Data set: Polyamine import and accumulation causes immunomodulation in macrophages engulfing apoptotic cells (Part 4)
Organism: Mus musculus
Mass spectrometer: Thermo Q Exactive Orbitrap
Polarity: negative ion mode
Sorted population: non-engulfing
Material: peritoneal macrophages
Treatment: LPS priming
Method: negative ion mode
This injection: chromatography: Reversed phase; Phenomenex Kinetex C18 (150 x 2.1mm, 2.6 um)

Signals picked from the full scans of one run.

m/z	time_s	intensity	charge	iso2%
717.973	46	3.7e4	-	-
98.043	46	1.7e4	-	-
695.962	47	3.6e4	-	-
223.010	47	3.5e4	-	-
784.979	47	3.2e4	-	-
696.948	47	2.9e4	-	-
799.976	47	2.2e4	-	-
610.968	47	1.9e4	-	-
94.970	47	1.9e4	-	-
792.970	47	6.1e4	-	-
731.990	47	4.3e4	-	-
890.946	47	2.0e4	-	-
691.491	47	1.9e4	-	-
290.990	47	1.8e4	-	-
643.482	47	1.6e4	-	-
840.979	48	3.0e4	-	-
847.986	48	3.0e4	-	-
854.995	48	2.8e4	-	-
122.023	48	1.8e4	-	-
725.485	48	1.7e4	-	-
267.021	48	1.7e4	-	-
114.988	48	1.4e4	-	-
765.984	48	4.8e4	-	-
277.987	48	2.0e4	-	-
822.005	48	1.9e4	-	-
802.993	48	1.6e4	-	-
828.996	48	3.2e4	-	-
713.504	48	2.1e4	-	-
903.005	49	8.7e4	-	-
140.969	49	3.2e4	-	-
813.993	49	3.1e4	-	-
211.008	49	2.4e4	-	-
609.966	49	2.3e4	-	-
141.039	49	1.9e4	-	-
99.976	49	1.7e4	-	-
288.008	49	1.4e4	-	-
389.988	49	1.8e4	-	-
726.941	49	1.7e4	-	-
635.970	49	3.4e4	-	-
810.003	49	2.9e4	-	-
869.998	49	2.8e4	-	-
727.998	49	2.3e4	-	-
903.996	49	2.2e4	-	-
124.039	49	1.7e4	-	-
621.978	49	1.4e4	-	-
511.017	50	2.4e4	-	-
97.025	50	1.6e4	-	-
798.045	50	3.6e4	-	-
705.991	50	3.2e4	-	-
141.035	50	2.5e4	-	-
833.968	50	2.4e4	-	-
843.014	50	2.2e4	-	-
918.010	50	1.9e4	-	-
776.011	50	1.7e4	-	-
330.963	50	1.7e4	-	-
874.973	51	5.4e4	-	-
970.992	51	5.0e4	-	-
740.955	51	3.8e4	-	-
836.007	51	3.7e4	2	-
746.992	51	3.7e4	-	-
754.004	51	3.6e4	-	-
713.003	51	3.5e4	-	-
761.012	51	3.4e4	-	-
780.985	51	3.1e4	-	-
862.989	51	3.1e4	-	-
817.016	51	2.8e4	-	-
790.032	51	2.2e4	-	-
899.017	51	1.8e4	-	-
929.990	51	1.5e4	-	-
113.992	51	1.9e5	-	-
888.989	51	8.9e4	-	-
672.002	51	3.7e4	-	-
631.000	51	2.6e4	-	-
754.505	51	1.6e4	-	-
933.014	51	3.6e4	-	-
99.007	51	2.3e4	-	-
858.017	51	2.3e4	-	-
68.781	51	2.1e4	-	-
770.012	51	2.1e4	-	-
675.023	51	1.9e4	-	-
156.894	51	1.7e4	-	-
911.000	52	1.7e4	-	-
865.028	52	7.3e4	1	-
947.031	52	4.4e4	-	-
720.010	52	4.0e4	-	-
305.041	52	3.8e4	-	-
539.021	52	3.7e4	-	-
918.981	52	3.5e4	-	-
795.006	52	3.4e4	-	-
387.000	52	3.1e4	-	-
621.023	52	2.9e4	-	-
854.997	52	2.8e4	-	-
727.018	52	2.8e4	-	-
638.007	52	2.5e4	-	-
872.036	52	2.3e4	-	-
824.025	52	2.0e4	-	-
855.976	52	1.9e4	-	-
749.031	52	1.9e4	-	-
742.024	52	1.8e4	-	-
768.018	52	1.8e4	-	-
807.989	52	1.7e4	-	-
108.044	52	1.6e4	-	-
470.987	52	1.8e5	-	-
797.041	52	1.3e5	-	-
879.043	52	7.0e4	-	-
524.005	52	5.4e4	-	-
813.015	52	5.1e4	-	-
606.007	52	3.8e4	-	-
195.996	52	3.6e4	-	-
688.010	52	3.6e4	-	-
784.029	52	3.1e4	-	-
305.008	52	3.0e4	-	-
892.007	52	2.9e4	-	-
720.990	52	2.9e4	-	-
843.994	52	2.6e4	-	-
802.514	52	2.5e4	-	-
635.996	52	2.5e4	-	-
569.006	52	2.5e4	-	-
961.046	52	2.5e4	-	-
265.008	52	2.1e4	-	-
906.027	52	1.7e4	-	-
925.017	52	1.7e4	-	-
305.046	52	1.4e4	-	-
802.993	53	2.8e4	-	-
554.989	53	2.1e4	-	-
528.967	53	1.5e4	-	-
605.004	53	2.5e5	-	-
388.984	53	2.4e5	1	-
552.990	53	2.2e5	-	-
687.007	53	1.9e5	-	-
649.009	53	1.9e5	1	8
634.993	53	1.9e5	-	-
456.017	53	1.7e5	1	-
783.026	53	1.5e5	-	-
731.012	53	1.1e5	1	-
716.997	53	1.1e5	1	-
620.023	53	1.0e5	-	-
456.972	53	8.3e4	-	-
620.978	53	8.0e4	-	-
769.009	53	7.5e4	-	-
851.011	53	7.2e4	-	-
590.988	53	6.6e4	-	-
672.993	53	6.0e4	-	-
702.978	53	5.5e4	-	-
798.999	53	4.8e4	-	-
650.967	53	4.7e4	-	-
664.985	53	3.9e4	-	-
956.976	53	3.8e4	-	-
758.976	53	3.5e4	-	-
787.995	53	3.1e4	-	-
679.009	53	3.1e4	-	-
895.017	53	3.0e4	-	-
795.984	53	2.9e4	-	-
487.001	53	2.7e4	-	-
70.338	53	2.5e4	-	-
500.977	53	2.4e4	-	-
643.961	53	2.4e4	-	-
866.982	53	2.2e4	-	-
211.008	53	2.1e4	-	-
155.031	53	2.1e4	-	-
593.020	53	2.0e4	-	-
472.986	53	1.9e4	-	-
169.047	53	1.8e4	-	-
290.990	53	1.8e4	-	-
636.994	53	1.7e4	-	-
158.938	53	1.6e4	-	-
308.979	53	1.6e4	-	-
99.976	53	1.5e4	-	-
538.975	54	9.6e4	-	-
881.001	54	3.9e4	-	-
471.990	54	3.3e4	-	-
890.949	54	2.4e4	-	-
510.979	54	2.0e4	-	-
773.976	54	1.8e4	-	-
706.971	54	1.6e4	-	-
306.981	54	1.6e5	-	-
169.011	54	2.6e4	-	-
669.965	54	2.1e4	-	-
587.963	54	1.9e4	-	-
486.961	54	1.5e4	-	-
508.985	55	1.0e5	-	-
688.965	55	2.4e4	-	-
658.977	55	2.3e4	-	-
126.995	55	1.1e5	-	-
109.985	55	4.3e4	-	-
860.957	55	3.4e4	-	-
644.938	55	2.2e4	-	-
808.945	55	2.1e4	-	-
414.006	55	1.9e4	-	-
140.999	55	1.8e4	-	-
718.955	55	1.8e4	-	-
764.938	55	1.7e4	-	-
668.957	55	1.6e4	-	-
539.977	55	1.5e4	-	-
262.976	56	2.1e5	1	-
344.979	56	2.0e5	1	24
426.982	56	1.4e5	-	-
374.968	56	8.3e4	-	-
546.962	56	7.1e4	-	-
628.965	56	7.0e4	-	-
142.011	56	4.6e4	-	-
778.954	56	4.4e4	-	-
494.969	56	3.7e4	-	-
494.948	56	3.4e4	-	-
442.956	56	3.1e4	-	-
696.952	56	3.1e4	-	-
576.972	56	2.8e4	-	-
524.959	56	2.8e4	-	-
562.935	56	2.7e4	-	-
712.926	56	2.5e4	-	-
726.941	56	2.3e4	-	-
600.970	56	2.2e4	-	-
114.979	56	2.1e4	-	-
518.966	56	2.0e4	-	-
368.977	56	2.0e4	-	-
83.000	56	1.8e4	-	-
580.958	56	1.8e4	-	-
450.980	56	1.7e4	-	-
142.024	56	1.5e4	-	-
414.998	56	1.4e4	-	-
290.985	56	1.2e4	-	-
142.974	56	1.2e5	-	-
398.987	56	8.0e4	-	-
464.959	56	7.7e4	-	-
292.966	56	5.4e4	-	-
412.945	56	2.6e4	-	-
606.962	56	2.6e4	-	-
332.003	56	2.3e4	-	-
586.954	56	2.2e4	-	-
332.995	56	2.1e4	-	-
426.960	56	1.9e4	-	-
250.000	56	1.8e4	-	-
432.948	56	1.7e4	-	-
562.957	56	1.4e4	-	-
126.995	56	5.3e4	-	-
614.949	56	3.8e4	-	-
141.029	56	3.1e4	-	-
480.933	56	2.6e4	-	-
99.007	56	1.9e4	-	-
320.971	56	1.9e4	-	-
572.938	56	1.7e4	-	-
630.923	56	1.6e4	-	-
496.964	56	1.3e4	-	-
532.946	57	5.2e4	-	-
412.966	57	4.2e4	-	-
264.970	57	2.9e4	-	-
466.974	57	2.8e4	-	-
360.953	57	2.6e4	-	-
414.961	57	2.6e4	-	-
112.980	57	2.3e4	-	-
436.963	57	2.2e4	-	-
548.920	57	2.1e4	-	-
504.951	57	2.1e4	-	-
418.932	57	1.7e4	-	-
518.930	58	3.1e4	-	-
600.934	58	2.9e4	-	-
480.953	58	2.4e4	-	-
316.927	58	2.4e4	-	-
318.942	58	2.3e4	-	-
112.988	58	2.2e4	-	-
490.936	58	2.0e4	-	-
250.955	58	1.9e4	-	-
556.907	58	1.4e4	-	-
316.984	58	1.6e5	-	-
234.981	58	1.4e5	-	-
314.968	58	9.8e4	-	-
382.956	58	9.6e4	-	-
368.940	58	7.8e4	-	-
330.963	58	7.8e4	-	-
268.942	58	7.2e4	-	-
384.971	58	5.7e4	-	-
450.943	58	5.0e4	-	-
128.958	58	4.9e4	-	-
332.958	58	3.7e4	-	-
334.950	58	3.0e4	-	-
422.948	58	2.8e4	-	-
114.988	58	2.8e4	-	-
354.961	58	2.8e4	-	-
306.955	58	2.7e4	-	-
408.933	58	2.7e4	-	-
398.930	58	2.7e4	-	-
170.943	58	2.5e4	-	-
400.945	58	2.3e4	-	-
398.950	58	2.3e4	-	-
286.973	58	2.0e4	-	-
372.927	58	1.9e4	-	-
476.920	58	1.9e4	-	-
452.959	58	1.9e4	-	-
384.914	58	1.9e4	-	-
440.914	58	1.9e4	-	-
586.918	58	1.8e4	-	-
344.957	58	1.8e4	-	-
374.942	58	1.7e4	-	-
158.006	58	1.7e4	-	-
143.990	58	1.6e4	-	-
304.939	58	1.6e4	-	-
118.931	58	1.6e4	-	-
254.944	58	1.5e4	-	-
454.930	58	1.4e4	-	-
182.967	58	1.4e4	-	-
346.937	58	1.2e4	-	-
302.968	59	1.1e5	-	-
246.960	59	4.3e4	-	-
436.927	59	4.0e4	-	-
248.939	59	3.5e4	-	-
278.950	59	1.9e4	-	-
416.953	59	1.6e4	-	-
558.923	59	1.6e4	-	-
143.034	59	1.3e4	-	-
284.916	59	1.2e4	-	-
300.953	59	1.1e5	-	-
252.947	59	3.6e4	-	-
183.026	59	1.4e4	-	-
388.958	59	1.3e4	-	-
184.959	59	2.6e4	-	-
330.942	59	2.5e4	-	-
474.904	59	1.4e4	-	-
167.996	59	1.4e4	-	-
336.947	59	1.1e4	-	-
336.929	60	3.3e4	-	-
370.956	60	4.0e4	-	-
340.945	60	3.8e4	-	-
290.924	60	3.4e4	-	-
222.936	60	3.0e4	-	-
187.991	60	1.9e4	-	-
116.933	60	1.6e4	-	-
544.907	60	1.4e4	-	-
494.886	60	1.4e4	-	-
542.891	60	1.3e4	-	-
572.902	60	1.3e4	-	-
258.986	60	1.3e4	-	-
402.938	60	1.2e4	-	-
215.032	60	1.2e4	-	-
144.110	60	1.1e4	-	-
232.965	61	2.2e5	-	-
104.952	61	1.5e5	-	-
180.972	61	1.2e5	-	-
248.960	61	9.0e4	-	-
229.018	61	8.7e4	-	-
254.926	61	6.1e4	-	-
74.960	61	6.1e4	-	-
128.979	61	5.8e4	-	-
92.926	61	5.7e4	-	-
354.924	61	5.0e4	-	-
204.970	61	4.5e4	-	-
272.958	61	4.2e4	-	-
142.948	61	3.7e4	-	-
292.939	61	3.2e4	-	-
76.002	61	2.9e4	-	-
118.950	61	2.9e4	-	-
358.911	61	2.8e4	-	-
344.895	61	2.7e4	-	-
210.936	61	2.4e4	-	-
129.974	61	2.4e4	-	-
504.915	61	2.2e4	-	-
320.934	61	2.1e4	-	-
145.051	61	2.1e4	-	-
224.952	61	1.9e4	-	-
490.899	61	1.7e4	-	-
360.927	61	1.6e4	-	-
412.883	61	1.5e4	-	-
462.904	61	1.5e4	-	-
338.929	61	1.4e4	-	-
294.936	61	1.4e4	-	-
238.989	61	1.3e4	-	-
145.086	61	1.2e4	-	-
159.066	61	1.1e4	-	-
209.028	61	1.0e4	-	-
185.154	61	9.8e3	-	-
322.930	61	9.8e3	-	-
422.912	61	2.5e4	-	-
156.964	61	2.1e4	-	-
302.910	61	1.8e4	-	-
99.007	61	1.7e4	-	-
112.050	61	1.2e4	-	-
156.924	62	1.6e4	-	-
182.056	62	1.1e4	-	-
132.029	62	1.1e4	-	-
164.956	62	1.6e5	-	-
94.924	62	3.8e4	-	-
112.980	62	3.0e4	-	-
100.963	62	1.8e4	-	-
198.891	62	1.5e4	-	-
220.913	62	1.4e4	-	-
280.921	62	1.3e4	-	-
406.917	62	1.2e4	-	-
84.950	62	1.2e4	-	-
82.002	62	1.1e4	-	-
288.901	62	1.1e4	-	-
154.927	63	4.9e4	-	-
326.929	63	4.1e4	-	-
248.913	63	3.1e4	-	-
278.924	63	2.7e4	-	-
426.898	63	1.9e4	-	-
142.086	63	1.0e4	-	-
126.996	63	3.1e4	-	-
322.913	63	2.3e4	-	-
306.919	63	1.7e4	-	-
144.945	63	1.3e4	-	-
160.050	63	1.2e4	-	-
